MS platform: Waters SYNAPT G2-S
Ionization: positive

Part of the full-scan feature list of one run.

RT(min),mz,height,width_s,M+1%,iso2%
13.82,187.406,3.2e2,36,-,-
13.82,201.864,3.2e2,36,-,-
13.82,168.917,2.8e2,63,-,-
13.82,127.457,2.5e2,28,-,-
13.82,312.848,1.7e2,16,-,-
13.88,124.956,1.4e3,36,-,-
13.88,234.863,1.2e3,43,-,-
13.88,145.930,1.2e3,52,-,-
13.88,186.956,8.4e2,31,-,-
13.88,149.907,7.3e2,39,-,-
13.88,222.959,6.2e2,49,-,-
13.88,367.828,5.0e2,55,-,-
13.88,233.879,4.2e2,24,-,-
13.88,269.874,3.9e2,15,-,-
13.88,225.907,3.4e2,20,-,-
13.88,375.850,3.4e2,49,-,-
13.88,348.886,3.4e2,44,-,-
13.88,206.948,3.4e2,36,-,-
13.88,408.855,3.3e2,28,-,-
13.88,173.930,3.2e2,47,-,-
13.88,156.966,2.9e2,36,-,-
13.88,325.872,2.9e2,36,-,-
13.88,177.967,2.8e2,23,-,-
13.88,239.353,2.6e2,24,-,-
13.88,412.765,2.4e2,23,-,-
13.88,145.977,2.3e2,39,-,-
13.88,168.925,2.2e2,20,-,-
13.88,235.874,2.0e2,24,-,-
13.88,408.787,1.7e2,39,-,-
13.96,196.912,1.6e3,49,-,-
13.96,193.917,1.4e3,36,-,-
13.96,179.918,1.2e3,36,-,-
13.96,269.912,9.5e2,28,-,-
13.96,149.956,5.6e2,32,-,-
13.96,453.785,5.4e2,40,-,-
13.96,322.889,5.2e2,51,-,-
13.96,100.932,5.1e2,55,-,-
13.96,174.938,4.0e2,36,-,-
13.96,210.408,4.0e2,36,-,-
13.96,385.836,3.9e2,36,-,-
13.96,174.878,3.4e2,31,-,-
13.96,339.831,3.3e2,67,-,-
13.96,295.836,3.0e2,28,-,-
13.96,166.959,3.0e2,47,-,-
13.96,190.953,2.8e2,28,-,-
13.96,231.915,1.6e2,36,-,-
14.01,276.884,7.4e2,59,-,-
14.01,177.965,4.7e2,31,-,-
14.01,149.927,4.0e2,52,-,-
14.01,216.933,2.9e2,44,-,-
14.01,155.960,2.0e2,39,-,-
14.01,409.763,1.9e2,39,-,-
14.01,183.956,1.7e2,47,-,-
14.07,197.909,6.6e2,47,-,-
14.07,234.943,4.4e2,52,-,-
14.07,285.882,3.8e2,36,-,-
14.07,211.399,2.8e2,36,-,-
14.07,336.860,2.1e2,36,-,-
14.07,308.867,1.5e2,31,-,-
14.15,270.915,4.7e2,40,-,-
14.15,169.906,2.9e2,36,-,-
14.15,211.927,2.8e2,20,-,-
14.15,227.938,2.3e2,23,-,-
14.15,311.837,2.2e2,32,-,-
14.15,258.899,2.0e2,20,-,-
14.15,207.933,1.8e2,36,-,-
14.15,408.850,1.7e2,44,-,-
14.15,267.876,1.3e2,28,-,-
14.20,157.963,3.7e2,36,-,-
14.20,323.832,3.1e2,36,-,-
14.20,128.971,2.7e2,44,-,-
14.20,183.922,2.4e2,47,-,-
14.20,396.797,2.3e2,32,-,-
14.20,131.969,2.0e2,42,-,-
14.20,251.890,1.9e2,23,-,-
14.20,229.157,1.6e2,28,-,-
14.20,257.883,1.2e2,28,-,-
14.28,263.902,3.3e2,39,-,-
14.28,177.949,2.2e2,36,-,-
14.28,231.888,1.9e2,47,-,-
14.34,194.939,2.9e2,47,-,-
14.34,110.961,2.2e2,75,-,-
14.34,334.823,1.5e2,47,-,-
14.34,156.890,1.4e2,31,-,-
14.34,251.911,1.2e2,28,-,-
14.42,275.878,3.0e2,36,-,-
14.42,173.984,2.5e2,51,-,-
14.42,464.745,1.3e2,16,-,-
14.47,288.923,3.6e2,42,-,-
14.47,166.933,3.1e2,67,-,-
14.47,182.933,3.0e2,19,-,-
14.47,225.911,1.6e2,36,-,-
14.53,447.810,1.8e2,36,-,-
14.53,175.919,1.3e2,28,-,-
14.53,134.942,1.3e2,19,-,-
14.61,191.937,1.2e3,16,-,-
14.61,211.931,1.7e2,24,-,-
14.61,280.093,1.4e2,31,-,-
14.74,246.896,4.2e2,31,-,-
14.74,149.024,2.9e2,47,-,-
